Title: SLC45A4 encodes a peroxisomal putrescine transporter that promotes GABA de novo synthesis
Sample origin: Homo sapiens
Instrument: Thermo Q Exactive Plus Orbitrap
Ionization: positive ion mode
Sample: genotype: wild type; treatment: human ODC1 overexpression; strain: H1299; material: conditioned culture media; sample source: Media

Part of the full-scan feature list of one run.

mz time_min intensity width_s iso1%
140.068 5.48 7.8e4 27 -
234.027 5.48 6.0e4 10 -
451.289 5.48 5.2e4 11 -
138.066 5.48 4.5e4 16 -
159.113 5.48 4.7e4 16 -
184.046 5.49 1.1e5 46 -
309.217 5.49 7.0e4 23 -
178.123 5.50 1.9e5 112 -
318.264 5.50 5.8e4 27 -
133.983 5.50 1.7e5 11 -
186.953 5.50 5.5e4 28 -
250.995 5.51 4.6e4 7 -
229.987 5.51 7.2e4 12 -
210.019 5.51 5.7e4 7 -
227.991 5.52 1.7e5 13 -
574.912 5.52 1.7e5 3 25
550.912 5.52 1.0e5 3 -
533.884 5.52 7.4e4 4 -
160.097 5.52 5.1e4 20 -
589.943 5.52 5.0e4 2 -
567.939 5.52 4.8e4 3 -
610.932 5.52 1.0e5 4 50
593.905 5.52 5.4e4 3 -
126.022 5.55 1.1e5 10 -
204.123 5.55 6.6e4 10 -
186.062 5.56 1.8e5 60 -
197.122 5.56 4.3e4 23 -
127.123 5.57 7.4e4 54 -
245.100 5.58 9.4e4 46 -
203.934 5.58 8.4e4 28 -
446.260 5.59 5.0e4 23 -
429.275 5.59 4.9e4 5 -
104.071 5.60 2.6e5 22 -
117.066 5.61 4.7e4 20 -
130.061 5.61 4.4e4 29 -
402.234 5.62 7.6e4 30 -
162.907 5.62 2.4e5 26 -
178.986 5.62 1.2e5 37 -
116.046 5.62 6.0e4 92 -
250.058 5.62 4.9e4 56 -
